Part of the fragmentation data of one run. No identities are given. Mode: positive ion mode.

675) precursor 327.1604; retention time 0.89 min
80.9731 (5), 98.9860 (100), 122.0730 (13), 123.0828 (10), 124.0905 (5), 211.1307 (5), 229.1065 (5), 293.1720 (13)

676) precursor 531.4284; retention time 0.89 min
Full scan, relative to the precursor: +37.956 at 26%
55.0219 (20), 57.0713 (20), 71.0844 (20), 73.0289 (40), 85.1068 (20), 98.9916 (20), 100.9052 (20), 105.0033 (100), 122.1320 (20), 156.1568 (20), 194.0810 (20), 255.2744 (20), 273.1912 (40), 277.8567 (20), 305.0594 (20), 316.7227 (20), 318.2928 (20), 327.1568 (20), 338.1992 (20), 344.7592 (20), 345.2160 (40), 525.5999 (40)

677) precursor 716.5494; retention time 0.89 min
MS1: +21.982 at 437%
83.0873 (6), 184.0794 (68), 575.5290 (100)

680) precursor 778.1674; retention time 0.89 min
184.0794 (52), 758.5996 (100)

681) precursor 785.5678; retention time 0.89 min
184.0794 (100), 185.0799 (14), 778.5670 (22)

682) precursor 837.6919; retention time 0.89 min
184.0756 (47), 185.0837 (9), 663.4929 (4), 785.6218 (100)

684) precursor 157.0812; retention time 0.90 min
40.0571 (17), 46.0082 (17), 46.9731 (17), 48.0678 (17), 49.0491 (17), 53.9306 (17), 54.9270 (17), 56.0534 (17), 56.9163 (17), 58.8947 (17), 63.0789 (17), 64.0931 (17), 68.0265 (17), 73.9782 (20), 98.8671 (17), 103.0551 (40), 105.0478 (17), 115.0618 (20), 123.0515 (20), 130.0690 (100), 140.0580 (20), 157.0799 (40)

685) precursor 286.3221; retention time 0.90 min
43.0562 (9), 57.0787 (9), 60.0304 (9), 62.0617 (9), 69.0352 (9), 73.0216 (9), 98.9411 (9), 99.0432 (9), 104.9743 (9), 130.0658 (9), 141.1128 (9), 149.1009 (9), 159.1226 (9), 160.0849 (9), 162.0594 (9), 173.0677 (9), 175.9397 (9), 212.2509 (18), 230.2584 (100), 243.1021 (18), 258.1223 (18), 286.3228 (46)

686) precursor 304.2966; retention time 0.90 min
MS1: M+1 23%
56.0545 (20), 58.0661 (20), 60.0467 (40), 69.0703 (20), 70.0631 (20), 71.0855 (40), 74.0605 (100), 80.0499 (40), 88.0818 (20), 102.0915 (20), 113.0685 (20), 118.0859 (40), 121.0641 (20), 122.0852 (20), 129.8335 (20), 130.0337 (20), 138.9989 (20), 145.0311 (20), 146.1214 (20), 153.1209 (20), 256.2719 (60), 304.2936 (80)

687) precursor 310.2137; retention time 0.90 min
42.0560 (17), 57.0765 (17), 59.0501 (34), 73.0288 (17), 75.9825 (17), 83.0923 (17), 85.0626 (17), 87.0455 (17), 90.0020 (17), 95.9502 (17), 97.0657 (17), 101.0632 (51), 103.0623 (17), 107.0667 (17), 111.0809 (17), 114.0630 (17), 121.1105 (17), 194.1199 (34), 236.1322 (51), 254.1481 (34), 304.2985 (34), 310.2107 (100)

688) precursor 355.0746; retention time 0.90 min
68.9477 (8), 91.0342 (8), 97.0173 (8), 109.0315 (8), 144.8653 (8), 149.0992 (8), 153.0027 (25), 155.8599 (8), 169.0753 (8), 180.0609 (16), 181.0674 (16), 182.9083 (8), 197.0523 (8), 209.9375 (16), 232.0960 (8), 245.0980 (8), 247.2590 (8), 255.0787 (8), 261.0274 (100), 273.0979 (16), 274.1184 (16), 355.0716 (25)

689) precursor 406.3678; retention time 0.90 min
81.0767 (33), 88.9597 (33), 108.9083 (33), 113.0163 (33), 133.0219 (33), 134.8810 (33), 153.0009 (33), 172.1206 (33), 173.9711 (33), 187.9470 (33), 190.9045 (33), 196.7644 (33), 229.1125 (33), 249.2430 (33), 274.0137 (29), 300.3010 (67), 339.3317 (33), 344.3178 (67), 355.0795 (33), 371.2224 (33), 388.3082 (67), 406.3647 (100)

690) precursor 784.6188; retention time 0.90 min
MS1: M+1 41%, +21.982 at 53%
184.0791 (45), 784.6165 (100)

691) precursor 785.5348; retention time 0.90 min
184.0791 (100), 185.0815 (12)

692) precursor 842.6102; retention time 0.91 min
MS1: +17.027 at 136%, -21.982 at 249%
184.0810 (20), 701.5809 (22), 785.6246 (100)

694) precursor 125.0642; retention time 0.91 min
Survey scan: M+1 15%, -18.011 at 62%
42.0369 (9), 43.0194 (9), 53.0405 (15), 69.0434 (6), 78.0359 (28), 79.0384 (18), 80.0512 (100), 81.0527 (31), 82.0591 (61), 93.0133 (9), 95.0643 (9), 96.0741 (15), 97.0796 (6), 108.0549 (6), 109.0741 (6), 110.0863 (6), 125.0613 (28)

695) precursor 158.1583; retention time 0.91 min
41.0397 (15), 43.0562 (7), 46.0282 (15), 57.0723 (11), 76.0327 (7), 77.0409 (11), 80.0499 (7), 81.0527 (7), 102.0972 (7), 103.0566 (18), 128.0509 (7), 130.0690 (100), 131.0710 (7), 143.0846 (7), 155.0766 (7)

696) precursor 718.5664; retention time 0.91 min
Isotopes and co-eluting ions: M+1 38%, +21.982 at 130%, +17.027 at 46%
184.0772 (100), 577.5460 (16), 718.5714 (65)

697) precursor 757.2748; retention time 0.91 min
184.0791 (100), 185.0853 (11)

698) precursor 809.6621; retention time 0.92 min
184.0791 (100), 185.0834 (12), 757.6001 (8)

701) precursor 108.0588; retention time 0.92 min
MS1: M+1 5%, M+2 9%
54.0349 (12), 81.0464 (100)

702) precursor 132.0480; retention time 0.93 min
41.0415 (13), 42.0123 (11), 43.0544 (26), 43.9396 (11), 44.0505 (65), 44.9901 (11), 45.9939 (13), 51.9500 (11), 53.0405 (13), 54.0349 (26), 55.0541 (26), 57.0575 (13), 62.9294 (13), 69.0726 (39), 77.0385 (26), 81.0477 (100), 86.0988 (39), 93.0608 (13), 104.0276 (13), 105.0377 (13), 115.0603 (26), 117.0603 (13)

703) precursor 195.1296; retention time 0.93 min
45.0334 (100), 58.9972 (4), 69.0679 (8), 77.0397 (4), 81.0641 (4), 83.0360 (4), 87.9697 (4), 89.0619 (8), 97.0422 (4), 105.0766 (4), 108.0798 (4), 110.0892 (4), 123.0437 (4), 135.0361 (4), 149.0581 (4), 177.0974 (4), 182.8438 (4)

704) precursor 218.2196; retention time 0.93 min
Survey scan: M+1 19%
42.0351 (13), 43.0544 (25), 45.0325 (13), 57.0713 (38), 70.0690 (100), 71.0867 (25), 85.0173 (13), 88.0752 (51), 89.9487 (13), 91.0570 (13), 101.0972 (13), 102.0958 (25), 106.0904 (25), 111.0587 (13), 114.0465 (13), 121.0038 (13), 131.0502 (13), 144.0833 (64), 145.0837 (38), 147.0556 (13), 156.1777 (13), 200.2056 (25)

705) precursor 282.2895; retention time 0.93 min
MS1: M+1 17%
55.0562 (20), 56.0534 (20), 57.0681 (40), 59.0469 (20), 67.0541 (20), 69.0703 (20), 71.0843 (40), 73.0685 (20), 79.0335 (20), 81.0717 (40), 83.0949 (20), 87.0258 (20), 88.0765 (20), 99.0838 (20), 101.0647 (40), 109.1050 (20), 113.0970 (20), 114.0735 (20), 131.0663 (20), 139.1747 (20), 223.9852 (40), 282.2897 (100)

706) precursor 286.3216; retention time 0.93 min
43.0544 (8), 44.0524 (5), 57.0755 (8), 58.0640 (5), 62.0640 (8), 212.2530 (14), 230.2563 (100), 286.3229 (27)

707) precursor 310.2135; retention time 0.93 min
43.0194 (20), 46.0349 (20), 56.0545 (40), 57.0723 (40), 84.0417 (20), 85.0211 (20), 87.0416 (20), 94.0490 (20), 95.9681 (20), 97.0644 (20), 99.0474 (20), 101.0604 (80), 107.0842 (40), 130.0674 (40), 168.0682 (40), 180.0647 (40), 220.0985 (40), 230.2563 (100), 236.1387 (60), 254.1482 (40), 286.3086 (40), 292.1979 (40)

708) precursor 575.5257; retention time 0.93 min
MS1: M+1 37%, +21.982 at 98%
65.0066 (50), 81.0679 (50), 111.0454 (50), 121.0981 (50), 123.0609 (50), 168.1210 (50), 180.0723 (50), 209.9844 (50), 226.0279 (50), 236.1258 (50), 265.2495 (50), 310.2034 (100), 382.1325 (50), 418.0690 (50), 425.7794 (43), 427.6577 (50), 428.0036 (43), 435.2094 (50), 441.1636 (50), 450.1530 (50), 519.4058 (50), 546.9248 (50)

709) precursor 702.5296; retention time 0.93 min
107.9966 (33), 137.0342 (33), 184.0887 (100), 221.9706 (33), 256.2878 (33), 273.9254 (33), 325.9349 (33), 330.1194 (33), 386.9719 (33), 407.3967 (33), 422.8584 (33), 436.4739 (33), 440.4673 (33), 466.3438 (67), 480.2979 (33), 497.4906 (33), 512.0779 (33), 548.4904 (33), 561.5117 (33), 575.5283 (67), 588.5886 (33), 667.4910 (33)

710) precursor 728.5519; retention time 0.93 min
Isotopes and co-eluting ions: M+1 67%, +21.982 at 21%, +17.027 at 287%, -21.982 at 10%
184.0830 (100), 587.5458 (6), 702.5828 (6)

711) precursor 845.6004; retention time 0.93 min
183.8028 (20), 184.0773 (100), 185.0816 (10), 189.8419 (20), 193.0797 (10), 199.9313 (10), 203.9474 (10), 208.8313 (10), 215.7583 (10), 215.9565 (20), 237.8869 (10), 238.2490 (10), 244.0476 (10), 306.9816 (20), 668.3881 (20), 704.5772 (41), 728.5516 (85), 729.3522 (20), 772.5701 (20), 786.4681 (20), 790.5920 (51), 827.5663 (20)

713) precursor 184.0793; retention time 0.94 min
43.0701 (33), 70.0596 (33), 86.1015 (67), 93.0527 (33), 96.0811 (33), 98.9888 (67), 104.9413 (33), 111.0632 (67), 115.0137 (29), 115.9167 (29), 120.0581 (29), 122.0636 (29), 123.1077 (29), 125.0017 (100), 129.0773 (67), 138.0942 (33), 148.0441 (67), 166.0593 (33), 169.1048 (67), 175.9697 (33), 177.8445 (67), 180.9239 (33)

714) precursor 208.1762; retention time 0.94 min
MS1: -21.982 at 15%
40.0189 (25), 45.0316 (25), 57.0373 (25), 59.0502 (100), 75.0507 (25), 86.0962 (25), 97.0630 (25), 107.0538 (25), 115.0800 (25), 120.0797 (25), 122.0807 (25), 123.0672 (25), 142.0930 (25), 146.0452 (25), 148.0424 (25), 151.0500 (25), 152.0638 (25), 175.0276 (50), 179.0987 (50), 192.1436 (50), 193.1540 (75), 208.1800 (75)

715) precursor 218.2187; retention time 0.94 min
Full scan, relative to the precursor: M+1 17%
41.0406 (36), 42.0333 (54), 43.0554 (36), 44.0561 (18), 45.0335 (18), 57.0724 (36), 58.0662 (18), 58.9768 (18), 70.0679 (36), 71.0879 (72), 72.0796 (18), 80.0827 (18), 83.0475 (36), 88.0818 (72), 91.0544 (36), 102.0902 (36), 106.0861 (91), 144.0851 (72), 145.0787 (72), 147.0609 (36), 200.2077 (54), 218.2158 (100)

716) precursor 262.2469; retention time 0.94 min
56.8962 (33), 66.9322 (33), 72.0140 (33), 84.0508 (33), 85.0290 (33), 87.0652 (33), 88.0871 (33), 95.0863 (33), 105.0738 (33), 105.9428 (33), 112.9955 (33), 131.0696 (33), 142.1650 (33), 143.0578 (33), 144.0699 (33), 145.0838 (33), 157.0431 (33), 158.0079 (33), 164.0947 (33), 200.2077 (67), 234.0960 (67), 262.2506 (100)

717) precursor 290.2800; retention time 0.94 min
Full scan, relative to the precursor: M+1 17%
56.0503 (14), 57.0724 (10), 58.0683 (14), 60.0479 (14), 71.0879 (7), 74.0618 (21), 86.0936 (7), 88.0779 (17), 118.0921 (10), 122.0885 (10), 173.1345 (7), 177.0882 (7), 242.2573 (100), 272.2697 (7), 273.0563 (7), 290.2794 (50)

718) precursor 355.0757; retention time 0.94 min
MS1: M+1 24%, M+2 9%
69.0703 (8), 109.0287 (8), 110.0672 (8), 125.0080 (15), 141.0746 (15), 152.0742 (8), 153.0133 (15), 180.0573 (8), 187.9530 (8), 197.0663 (15), 211.1142 (8), 227.2213 (8), 232.0599 (8), 235.1336 (8), 242.2573 (30), 257.1053 (15), 261.0299 (100), 271.0790 (15), 273.1005 (30), 274.1117 (15), 290.2842 (23), 355.0772 (30)

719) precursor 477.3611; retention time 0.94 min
48.0474 (9), 60.0457 (100), 91.0826 (9), 102.0931 (52), 147.0387 (9), 202.1312 (9), 209.9560 (17), 220.0444 (9), 231.2577 (9), 257.1143 (9), 261.0276 (26), 264.2869 (9), 296.1173 (9), 331.4078 (7), 355.0693 (9), 373.9871 (9), 376.2790 (34), 386.0604 (9), 386.6626 (9), 387.0358 (9), 444.6895 (9), 459.2635 (9)

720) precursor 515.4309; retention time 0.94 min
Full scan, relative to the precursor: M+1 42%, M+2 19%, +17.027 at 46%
49.0216 (9), 55.0187 (18), 57.9677 (9), 71.0749 (9), 73.0289 (18), 86.0180 (9), 89.0089 (9), 102.0973 (18), 106.0427 (9), 114.9881 (9), 143.0209 (100), 158.0273 (9), 158.8198 (9), 159.1529 (9), 161.0343 (18), 163.0145 (9), 182.8078 (9), 242.2311 (9), 256.1305 (9), 281.1789 (9), 304.0219 (9), 307.9034 (9)

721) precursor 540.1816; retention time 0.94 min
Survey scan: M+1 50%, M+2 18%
45.0335 (67), 73.0277 (33), 132.9766 (33), 147.0677 (33), 149.0702 (33), 163.8716 (33), 201.2271 (33), 221.0901 (33), 223.0755 (33), 281.0611 (67), 282.0657 (33), 283.0484 (67), 284.0518 (67), 285.0570 (67), 285.8381 (33), 330.9756 (33), 343.0286 (33), 377.1164 (33), 417.0498 (33), 419.0497 (100), 440.7301 (33), 446.1696 (33)

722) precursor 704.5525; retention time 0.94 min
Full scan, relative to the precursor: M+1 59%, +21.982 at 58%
67.0484 (9), 130.0290 (9), 184.0774 (100), 185.0511 (9), 202.7631 (9), 210.8693 (9), 230.1072 (9), 235.1918 (18), 283.0579 (9), 309.6815 (9), 330.9347 (9), 331.9991 (9), 338.8559 (9), 345.0174 (9), 353.0067 (9), 390.1719 (9), 395.8415 (9), 398.1713 (9), 411.4178 (9), 446.7338 (9), 563.5219 (18), 704.5553 (80)

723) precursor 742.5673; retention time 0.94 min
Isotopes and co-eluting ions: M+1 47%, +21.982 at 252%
184.0774 (39), 492.6597 (6), 599.5330 (6), 600.5313 (6), 601.5374 (100), 704.5516 (9)

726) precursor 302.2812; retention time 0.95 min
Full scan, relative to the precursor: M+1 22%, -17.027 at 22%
67.0530 (16), 69.0353 (16), 70.0643 (16), 71.0512 (11), 73.0289 (16), 81.0705 (11), 88.0779 (11), 93.0717 (11), 95.0891 (11), 95.9861 (11), 97.1018 (11), 102.0945 (16), 104.8938 (11), 106.0904 (16), 111.0825 (11), 116.0726 (16), 121.0642 (11), 123.1186 (11), 129.0645 (11), 266.2852 (16), 284.2697 (82), 302.2797 (100)

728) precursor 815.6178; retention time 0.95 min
184.0774 (67), 185.0836 (4), 674.5540 (4), 746.6012 (100), 756.5182 (6), 797.5546 (4)

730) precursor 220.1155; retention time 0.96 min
51.0404 (25), 75.9104 (25), 118.0616 (25), 130.0660 (50), 133.0999 (25), 136.0540 (25), 145.0855 (25), 146.0639 (25), 146.9945 (21), 147.8835 (21), 148.8902 (21), 149.0463 (21), 150.8118 (21), 151.8578 (21), 152.0172 (21), 157.0819 (50), 168.1650 (25), 185.0742 (100), 191.0854 (25), 203.0976 (25), 207.7930 (25), 214.1514 (25)

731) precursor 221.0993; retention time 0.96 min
43.0545 (20), 59.0491 (60), 71.9508 (20), 83.0310 (20), 87.0469 (20), 97.0673 (20), 100.0417 (20), 107.0509 (100), 108.0478 (20), 120.0566 (20), 122.9176 (20), 123.0548 (20), 124.0217 (20), 125.0835 (20), 126.0504 (20), 127.0971 (20), 130.0708 (60), 132.0481 (40), 133.0707 (20), 156.1059 (40), 158.0681 (100), 175.0928 (40)

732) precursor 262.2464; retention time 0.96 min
44.0506 (33), 70.0691 (33), 97.1033 (33), 102.0903 (33), 110.1440 (33), 118.9183 (33), 130.1285 (33), 136.0655 (33), 143.0563 (33), 144.0801 (33), 145.0838 (33), 156.1726 (33), 163.1564 (29), 164.0426 (29), 164.8248 (29), 165.1280 (29), 165.8656 (29), 170.7959 (29), 172.1780 (33), 188.9525 (33), 200.2078 (100), 253.9066 (33)

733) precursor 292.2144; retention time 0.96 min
52.9956 (50), 57.0756 (50), 71.0832 (50), 83.0886 (50), 90.9888 (50), 106.0673 (50), 119.0670 (50), 123.9466 (50), 142.9487 (50), 152.0379 (50), 157.8208 (50), 162.1008 (50), 171.0164 (50), 172.2149 (50), 176.0761 (50), 180.9770 (50), 207.0947 (50), 222.1133 (50), 223.9792 (50), 228.8662 (50), 230.9246 (50), 244.2609 (100)

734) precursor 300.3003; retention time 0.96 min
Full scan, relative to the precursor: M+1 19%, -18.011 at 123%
41.0388 (11), 45.0354 (11), 55.0552 (16), 56.0493 (69), 57.0692 (11), 58.0330 (11), 67.0542 (38), 69.0727 (27), 70.0644 (16), 71.0868 (16), 72.0451 (11), 79.0548 (21), 81.0756 (27), 83.0886 (21), 85.0990 (11), 86.0663 (11), 93.0717 (27), 95.0864 (30), 96.0867 (16), 252.2767 (62), 264.2757 (42), 282.2925 (100)

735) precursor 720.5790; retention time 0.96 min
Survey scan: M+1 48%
184.0794 (100), 720.5894 (68)

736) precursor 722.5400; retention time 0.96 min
130.0500 (15), 139.1566 (15), 146.0690 (15), 147.1513 (15), 149.9553 (15), 152.1679 (15), 168.0192 (15), 180.1461 (15), 184.0813 (97), 185.0799 (62), 186.0563 (15), 209.1281 (15), 216.9845 (15), 285.3230 (15), 296.0015 (15), 308.3057 (15), 340.8277 (15), 341.0327 (15), 350.2820 (15), 358.3928 (31), 361.2906 (15), 720.5668 (100)

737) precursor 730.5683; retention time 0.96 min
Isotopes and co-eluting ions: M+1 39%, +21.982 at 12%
184.0794 (95), 730.5682 (100)

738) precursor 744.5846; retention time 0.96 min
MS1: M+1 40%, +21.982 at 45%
184.0775 (100), 603.5593 (14), 730.5682 (33), 744.5832 (99)

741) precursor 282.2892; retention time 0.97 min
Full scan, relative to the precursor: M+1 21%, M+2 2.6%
43.0167 (25), 56.0514 (25), 59.0556 (25), 67.0542 (25), 78.0472 (25), 81.0731 (25), 82.0669 (25), 83.0873 (50), 86.0624 (25), 87.0810 (25), 95.0905 (25), 96.0509 (25), 114.0917 (25), 127.0765 (25), 129.9314 (25), 133.0691 (25), 134.0989 (25), 157.0432 (50), 223.9897 (100), 264.2825 (50), 271.9684 (50), 282.2901 (75)

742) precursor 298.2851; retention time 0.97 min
55.0563 (80), 56.0493 (40), 61.0101 (60), 67.0576 (40), 69.0715 (60), 73.0638 (20), 79.0548 (40), 81.0731 (40), 83.0860 (40), 87.0758 (20), 89.0381 (20), 93.0704 (40), 95.0905 (20), 97.1060 (20), 99.1133 (20), 105.0768 (20), 107.0858 (20), 109.0890 (20), 135.1229 (40), 136.0671 (100), 262.2576 (40), 280.2725 (80)

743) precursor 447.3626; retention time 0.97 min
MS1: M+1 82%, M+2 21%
54.0412 (33), 57.0745 (67), 71.0856 (67), 85.1068 (67), 93.9224 (33), 95.0289 (33), 108.1004 (33), 109.0802 (33), 117.8769 (33), 129.8321 (33), 137.0410 (33), 138.1108 (33), 149.0343 (100), 152.0518 (33), 168.2197 (33), 183.0322 (33), 185.0264 (33), 190.9417 (33), 217.7781 (33), 238.9158 (67), 280.2702 (67), 388.3394 (67)

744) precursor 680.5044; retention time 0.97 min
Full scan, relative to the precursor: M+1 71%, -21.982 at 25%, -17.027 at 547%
45.0128 (25), 56.9143 (50), 60.0436 (25), 76.0145 (25), 79.1111 (25), 94.9152 (25), 139.9269 (25), 153.0221 (25), 159.1566 (25), 180.9921 (25), 203.1997 (25), 203.8654 (25), 205.8911 (25), 266.9302 (25), 268.8140 (25), 284.3244 (25), 342.0222 (25), 360.6925 (25), 506.0381 (50), 607.4186 (50), 614.8116 (50), 663.4785 (100)

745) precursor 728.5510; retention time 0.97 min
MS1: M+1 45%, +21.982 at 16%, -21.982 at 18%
86.1002 (5), 184.0756 (100), 587.5295 (7), 728.5488 (74)

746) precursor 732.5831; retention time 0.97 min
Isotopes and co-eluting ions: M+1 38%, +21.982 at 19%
184.0794 (100), 732.5828 (93)

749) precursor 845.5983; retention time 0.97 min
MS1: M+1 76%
184.0813 (23), 758.6036 (100)

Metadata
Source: Homo sapiens
Instrument: ABI Sciex 6600 TripleTOF
Run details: strain: MCF-7; genotype: wild type; material: breast cancer cells; chromatography: Reversed phase; ACQUITY UPLC BEH Amide (100 x 2.1mm,1.7um)
Data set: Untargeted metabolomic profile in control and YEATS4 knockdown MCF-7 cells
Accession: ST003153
